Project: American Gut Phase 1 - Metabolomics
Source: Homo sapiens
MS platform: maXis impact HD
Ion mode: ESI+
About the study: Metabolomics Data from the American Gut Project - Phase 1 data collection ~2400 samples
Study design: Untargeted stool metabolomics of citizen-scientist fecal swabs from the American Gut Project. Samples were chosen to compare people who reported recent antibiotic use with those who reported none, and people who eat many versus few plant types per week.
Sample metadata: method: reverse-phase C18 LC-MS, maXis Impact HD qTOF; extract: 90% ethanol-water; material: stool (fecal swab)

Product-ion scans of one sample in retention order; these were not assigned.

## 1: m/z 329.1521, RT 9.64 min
++ [8-33%]: 118.0893 160.9050 313.0767 149.1267 262.8971 167.0697. +++ [33-100%]: 327.1529 134.0914 327.3748 207.1229 284.1631.

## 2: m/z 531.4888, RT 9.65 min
+ [0-8%]: 250.2332 82.9397 485.2071 487.2995 420.8662 511.3622 233.1788 363.1249 365.9834. ++ [8-33%]: 150.1198 190.8939 529.2797 230.9843 107.9636 450.9876 378.1552 135.1219 199.0144 198.0782 528.4044 529.3651. +++ [33-100%]: 531.4851.

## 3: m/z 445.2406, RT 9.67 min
+ [0-8%]: 339.2364 217.0793 107.9603 236.9517 276.0508 278.1504 278.1334 443.1312 225.0355 400.2462 442.3157 245.0650. ++ [8-33%]: 443.3065 184.8858 399.2352 279.1647 125.0157 133.0858 341.1863 123.1187. +++ [33-100%]: 445.2400.

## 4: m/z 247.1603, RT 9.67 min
+ [0-8%]: 190.1231 206.1393. ++ [8-33%]: 165.1132 189.1096 125.0914 148.0852. +++ [33-100%]: 124.0856.

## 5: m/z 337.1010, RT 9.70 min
+ [0-8%]: 179.0862 321.3047 254.8417 114.0843 140.9726 320.2802 151.9880 167.1478 121.0977 335.1270 150.0690 296.3255 333.7343 212.2019. ++ [8-33%]: 335.1614 201.0864. +++ [33-100%]: 337.1046.

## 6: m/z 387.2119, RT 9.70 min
++ [8-33%]: 341.1920 279.1061 385.3015 279.1690 351.2827 327.0056 138.0155 133.0683 324.2591 230.9351 341.1447 313.1598 339.3445 269.1102 283.1435 371.1024 295.1690 345.0106 385.3788. +++ [33-100%]: 385.2578 80.9463 324.3239.

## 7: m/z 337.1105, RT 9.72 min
+++ [33-100%]: 335.2260 177.1613 151.0940 222.9801 95.0852 245.2278.

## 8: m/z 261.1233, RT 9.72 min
+++ [33-100%]: 221.0466 204.1038 190.0912 238.8795 149.0573.

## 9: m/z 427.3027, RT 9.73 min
+ [0-8%]: 82.9419 191.1036 425.2120 300.1510 358.9447 175.0273 190.9028 90.9755 135.0064 257.0992 333.3093 379.3025 391.1297 387.9798 232.0754. +++ [33-100%]: 427.3031.

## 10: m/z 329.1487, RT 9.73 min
+++ [33-100%]: 283.1469 286.9143 327.3262 285.1768 197.0737 327.2140 283.1743 313.3328 261.1007 262.9217 158.9635 272.0989 127.0781 202.9541 162.8941.

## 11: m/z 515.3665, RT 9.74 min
+++ [33-100%]: 469.3160 513.3237 315.1774 513.5034 182.8640 277.1721 283.2549 190.9017 513.3594 163.1198 170.9532 176.0603 236.9945 369.2238 226.9531 434.9461 447.0326 185.9470 417.7671 512.2628 348.7918 512.4860.

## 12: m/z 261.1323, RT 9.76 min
+ [0-8%]: 135.0012 220.1554 165.1233 82.9411 108.9877. ++ [8-33%]: 90.9743 246.0549 179.1133 245.0869. +++ [33-100%]: 261.1289.

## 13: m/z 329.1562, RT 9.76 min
+ [0-8%]: 158.9570 180.9215 290.9601. ++ [8-33%]: 90.9749 283.8149 283.1475 124.0867. +++ [33-100%]: 329.1529.

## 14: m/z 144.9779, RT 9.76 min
+ [0-8%]: 122.9643. ++ [8-33%]: 131.9595. +++ [33-100%]: 121.9645 144.9794.

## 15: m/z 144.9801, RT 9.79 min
+ [0-8%]: 86.0487 122.1328 103.9540 123.9661. ++ [8-33%]: 144.9795 131.9623. +++ [33-100%]: 121.9650.

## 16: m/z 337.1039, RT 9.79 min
+ [0-8%]: 80.9481 135.0023 171.0658 199.0750 335.1594 335.1988 117.9555 270.9616. ++ [8-33%]: 290.1451 97.1036 169.0297 179.0874 281.0232 335.3088. +++ [33-100%]: 337.1034.

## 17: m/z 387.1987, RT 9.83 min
+ [0-8%]: 341.1976 339.3485 385.3160 272.8735 347.1468 198.0253 318.9977 325.7343 385.0886 302.0226 331.2232 348.1501 219.0526 283.1519 80.9449 123.0446 341.1642 200.8586 194.1984. +++ [33-100%]: 387.1992 385.2512.

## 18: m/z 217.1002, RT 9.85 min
++ [8-33%]: 199.9922. +++ [33-100%]: 80.9444 178.0930 189.1185 90.9738 214.0896 215.1202.

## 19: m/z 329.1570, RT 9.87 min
+ [0-8%]: 158.9621 313.2591 207.1224 217.8844 159.9709 268.9588 283.1476 226.8396 233.8891 300.8901 261.0940 327.3866 295.2258 285.1139 327.0869. ++ [8-33%]: 327.2126 90.9762 283.1697. +++ [33-100%]: 329.1571.

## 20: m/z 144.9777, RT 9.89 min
+ [0-8%]: 122.9688. ++ [8-33%]: 131.9592. +++ [33-100%]: 121.9645 144.9805.

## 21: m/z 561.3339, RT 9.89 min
+ [0-8%]: 310.3203 285.1284 457.2776 336.2528 298.2481 226.1104 213.1387 374.9839 437.2015 189.9077 80.9477 262.9871 289.1620 203.0281 210.1192 559.5667 337.1063 401.1951 469.3172. ++ [8-33%]: 515.3141. +++ [33-100%]: 559.3773 559.5173.

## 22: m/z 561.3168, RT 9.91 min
+ [0-8%]: 514.3437 494.9906 90.9793 399.2375 299.2197 516.3177 469.2986 227.9463 465.2546 505.2812 337.2545 489.2159 453.0464. ++ [8-33%]: 282.2795. +++ [33-100%]: 559.3811 559.5174.

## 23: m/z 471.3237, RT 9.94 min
+ [0-8%]: 289.1250 304.9792 218.9151 216.9200 280.0659 331.1939 468.5661 203.0406 133.1011 345.2431 425.1369 469.3334 97.9286 450.9674 290.7952 469.2909. +++ [33-100%]: 471.3265.

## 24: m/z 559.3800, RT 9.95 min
+ [0-8%]: 514.3831 158.0218 437.2161 411.2911 101.0742 301.7806 391.0012 314.0052 516.3257 503.0493 557.4321 334.1894 446.9733 290.8399. ++ [8-33%]: 515.3117 87.0447 557.3713 457.2781 360.2472 80.9449 262.1732. +++ [33-100%]: 559.3834.

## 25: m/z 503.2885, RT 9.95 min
+ [0-8%]: 365.1205 500.2918 123.0102 316.9905 426.2412 268.9614 447.2801 368.9919 439.9557 501.7046 80.9460 267.1255 335.1071 346.7777. ++ [8-33%]: 501.3539 457.2708 459.2699 185.8945 132.9870 392.8831 501.4930. +++ [33-100%]: 503.2810.

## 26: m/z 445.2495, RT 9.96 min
++ [8-33%]: 400.2446 323.2586 257.1558 429.1070 133.0803 396.8794 184.8874 276.9294 404.9730 397.7894 275.8629 413.2180 284.1519. +++ [33-100%]: 443.2932 443.3302 399.2386.

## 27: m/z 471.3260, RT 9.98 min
+ [0-8%]: 342.7772 469.5053 302.0579 373.1297 162.9983 335.9713 387.9048 238.9646 142.9381 441.1658 424.3363 451.1533 469.2391 243.0585 80.9461 430.9771 449.0185 334.9980 268.8291 406.9713. ++ [8-33%]: 282.8286. +++ [33-100%]: 471.3303.

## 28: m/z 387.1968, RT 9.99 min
+ [0-8%]: 133.0827 90.9760 341.1980 385.1612 95.0847 193.1059 339.3437 360.9114 80.9484 384.2652 327.9609 385.3812 218.9153 318.9986 216.9707 343.2151 241.1071 318.9120 216.9308. +++ [33-100%]: 387.1973 385.2556.

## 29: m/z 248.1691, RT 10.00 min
+ [0-8%]: 83.0615 165.1147 190.1177 166.0948 206.1339 207.1389. ++ [8-33%]: 148.0831 107.0582. +++ [33-100%]: 124.0849.

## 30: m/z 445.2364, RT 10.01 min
+ [0-8%]: 404.9673 241.1476 259.0488 273.1613 377.3401 371.8294 281.1490 341.1836 386.1259 107.9684 443.2514 404.9346 135.0015 399.2377 216.9183 218.9164 266.9365 304.9719 409.2249. ++ [8-33%]: 443.3029 443.3277. +++ [33-100%]: 445.2402.

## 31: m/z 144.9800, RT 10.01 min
+ [0-8%]: 122.9658. ++ [8-33%]: 131.9618. +++ [33-100%]: 121.9643 144.9796.

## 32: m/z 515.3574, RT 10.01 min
+ [0-8%]: 344.7686 513.3564 169.0477 346.9925 416.2297 513.4983 126.0928 256.2808 250.0661 284.2710 348.1143 471.3142 319.7945 158.9601 487.3135 379.9839 445.0025 279.1198 342.9889 383.0136. ++ [8-33%]: 512.5082. +++ [33-100%]: 515.3514.

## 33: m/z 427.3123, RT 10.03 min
++ [8-33%]: 208.9108 226.9301 80.9513 200.1988 379.2347 425.1906 132.9871 368.9755 297.1195 233.0782 384.0187 404.9841 273.0928 385.6833 408.2959 256.2982. +++ [33-100%]: 90.9763.

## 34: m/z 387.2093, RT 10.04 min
+ [0-8%]: 150.9309 329.2222 338.3369 193.1642 295.1794 341.1498 342.1628 269.0016. ++ [8-33%]: 385.3022 80.9467 275.1694 341.2508 341.1954 219.0939 134.9885 135.0040 217.9265 214.9921. +++ [33-100%]: 385.2580.

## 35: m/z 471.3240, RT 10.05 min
+ [0-8%]: 469.3924 469.3055 356.2626 280.9595 469.3456 351.1723 236.0193 300.9207 301.1593 416.7643 190.8949 117.0914 135.0044 368.1544 420.6721 469.0237 469.2411 300.8043 402.9531 319.0394 161.0077. +++ [33-100%]: 471.3301.

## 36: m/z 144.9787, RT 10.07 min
+ [0-8%]: 123.9642. ++ [8-33%]: 131.9610 144.9803. +++ [33-100%]: 121.9650.

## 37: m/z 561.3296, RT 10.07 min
+ [0-8%]: 129.9850 517.3383 287.0101 190.9021 326.8757 493.2065 515.5770 90.9783 158.9554 241.0466 455.9563 310.3163 353.2207 183.0643 350.3231 473.2775. ++ [8-33%]: 515.3172 558.8842 559.2767. +++ [33-100%]: 561.3282 559.3842 559.5134.

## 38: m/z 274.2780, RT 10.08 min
+++ [33-100%]: 80.9442 106.9494 256.2586 204.9842 155.0270.

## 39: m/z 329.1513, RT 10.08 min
+ [0-8%]: 273.1687 283.1330 134.9989 80.9451 260.9486 327.3954 162.0470 327.2891 280.9081 284.1449 160.9629. ++ [8-33%]: 158.9679 327.2043 97.0632 140.0121. +++ [33-100%]: 329.1546 90.9755.

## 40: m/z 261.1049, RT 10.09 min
++ [8-33%]: 236.8748 138.1010 139.1029 161.0925. +++ [33-100%]: 90.9733 123.0512.

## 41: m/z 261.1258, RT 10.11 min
+ [0-8%]: 130.9614 91.9791 133.9742 131.0470 119.0852. ++ [8-33%]: 90.9734. +++ [33-100%]: 261.1279.

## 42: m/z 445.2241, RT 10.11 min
++ [8-33%]: 400.2272 443.1693 211.0505 189.1345 279.0231 360.9756 90.9746 241.0932 317.0407 379.1802 133.0813 226.9544 442.3286 205.0382 223.0653 217.1560 398.0325 252.8772 173.0519. +++ [33-100%]: 443.2983 443.3333 399.2320.

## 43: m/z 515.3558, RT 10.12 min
+ [0-8%]: 512.5051 511.8420 411.2628 513.3740 256.2650 510.3944 162.0471 331.8225 286.9901 373.1896 513.4902 283.1526 503.3711 287.9927 469.3029 85.1006 365.0245 447.1180 471.3299 513.3029. ++ [8-33%]: 512.3691. +++ [33-100%]: 515.3540.

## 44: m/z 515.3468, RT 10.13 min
+ [0-8%]: 325.2844 513.3947 411.2632 289.1812 501.8051 256.2543 469.3248 381.2912 513.3467 470.8167 117.9761 377.1832 300.0626 478.8367 512.3628 512.5040 208.9084 349.1303 498.8002 231.0937 513.5106. +++ [33-100%]: 515.3533.

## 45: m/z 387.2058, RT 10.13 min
++ [8-33%]: 341.1802 80.9462 227.0795 261.1429 283.1396 164.0813 252.2374 130.9714 216.8919 384.9544 216.9137 255.1470 338.3358. +++ [33-100%]: 385.2561.

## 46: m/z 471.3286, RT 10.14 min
+ [0-8%]: 469.3542 160.0376 323.0054 429.0128 292.0163 423.3150 433.2400 399.8001 401.0046 337.0901 427.2640 266.0102 432.9989 336.7976 354.2446 412.0273 469.1939 468.3779 468.9778 190.1226 425.9734. +++ [33-100%]: 471.3313.

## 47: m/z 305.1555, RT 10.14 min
+ [0-8%]: 186.8911 80.9466 303.3094. ++ [8-33%]: 303.1419. +++ [33-100%]: 305.1540.

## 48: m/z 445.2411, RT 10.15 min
+ [0-8%]: 399.2332 80.9459 400.2261 276.9404 208.8972 140.0662 344.9948 167.0745 162.9764 209.1208 189.0477 216.9284 337.0974 342.0592 371.2507 244.0771 308.9516 281.0181 283.2557 442.9261. ++ [8-33%]: 443.3026. +++ [33-100%]: 445.2381.

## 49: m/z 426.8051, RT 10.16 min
++ [8-33%]: 224.1625 176.0652 141.1576 425.2917 424.4822 181.9904 258.9614 314.9784 425.2076 228.0456 369.2239 226.9458 380.2894 143.0449 289.2030 424.3305 107.9637 198.0685 290.9401 208.9159 408.9743. +++ [33-100%]: 90.9758.

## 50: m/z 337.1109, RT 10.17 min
+ [0-8%]: 138.1023 195.1306 96.9217 132.9863 296.0434 203.0627 303.2961. ++ [8-33%]: 269.0078 135.0023 97.1019 195.0997 286.1415 90.9772 191.1821 226.9459. +++ [33-100%]: 337.1059.

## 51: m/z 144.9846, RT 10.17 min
+ [0-8%]: 122.9709. ++ [8-33%]: 144.9809 131.9593. +++ [33-100%]: 121.9640.

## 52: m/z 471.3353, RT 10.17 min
+ [0-8%]: 83.0838 416.9647 113.1290 305.1604 336.1110 82.9439 239.1255 282.1458 332.9832 290.9643 392.9514 345.2338 419.0124 204.9190 469.4057 280.9542 302.0523 302.9897 469.3226 337.2418 428.2644. +++ [33-100%]: 471.3308.

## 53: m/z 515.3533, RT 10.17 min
+ [0-8%]: 138.0363 135.0045 253.1453 90.9669 222.9732 513.3788 334.9355 398.9905 513.2534 256.2610 282.1320 448.9084 162.8990 469.3099 283.2578 378.9751 412.2806 494.1852 504.2972. ++ [8-33%]: 513.5032 512.5042. +++ [33-100%]: 515.3586.

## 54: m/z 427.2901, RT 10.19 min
++ [8-33%]: 291.3076 232.8960 290.9525 289.0392 353.2613 378.8986 228.9521 198.0173 231.0390 424.8961 135.0000 226.9370 425.2853. +++ [33-100%]: 90.9762 190.8991 425.3298 358.9605 285.0078 425.4845 305.1631.

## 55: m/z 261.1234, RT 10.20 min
++ [8-33%]: 245.1449. +++ [33-100%]: 90.9750 91.9796 206.1214 259.1252 219.0599 170.1510.

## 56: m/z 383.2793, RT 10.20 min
+ [0-8%]: 158.9969 321.1351 161.1393 244.8442 255.1208 381.2784 381.2274 336.2778 265.1014 214.2509 381.3371 315.0064. ++ [8-33%]: 216.9220 338.3337 195.9446 111.1146 381.1920. +++ [33-100%]: 383.2747.

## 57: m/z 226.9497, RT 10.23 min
+ [0-8%]: 111.1149 108.9853 161.9702 187.9826 92.9801 167.1437 156.0503 98.0422. ++ [8-33%]: 158.9616. +++ [33-100%]: 90.9758.

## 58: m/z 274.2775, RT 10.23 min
++ [8-33%]: 228.9940 148.9828 204.9825 228.2325 190.9037 80.9429. +++ [33-100%]: 256.2657 102.0911 90.9753.

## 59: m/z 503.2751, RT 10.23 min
+ [0-8%]: 457.2768 439.1936 181.0814 254.9797 193.0833 145.1010 268.9611 221.1512 311.2813 501.2264 501.2752 443.7511 233.1113 438.1821 457.3777 219.0936 337.1034 501.5038 252.1178 365.1871. ++ [8-33%]: 501.3296. +++ [33-100%]: 503.2818.

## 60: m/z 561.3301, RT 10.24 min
+ [0-8%]: 310.3123 355.1884 309.8942 559.1360 240.9834 559.3023 300.8750 189.0490 208.9756 282.2764 320.8123 348.9590 559.6094 162.9091 171.1170 327.3279 332.9340 557.1636. ++ [8-33%]: 515.3146. +++ [33-100%]: 561.3254 559.3860 559.5189.

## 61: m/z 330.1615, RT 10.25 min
+++ [33-100%]: 283.1365 287.2494 134.9976 90.9754 118.0862 80.9449 159.9664 291.0156.

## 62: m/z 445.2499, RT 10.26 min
++ [8-33%]: 225.0432 139.0686 377.1925 182.0872 178.9747 305.9879 400.2432 442.2109 357.2606 175.1250 443.1798 411.2594 304.9831 415.2455 80.9449 134.0871. +++ [33-100%]: 443.2948 399.2328 341.1962 90.9764.

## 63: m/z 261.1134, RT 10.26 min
+++ [33-100%]: 222.9757 204.1466 207.1247 256.1418.
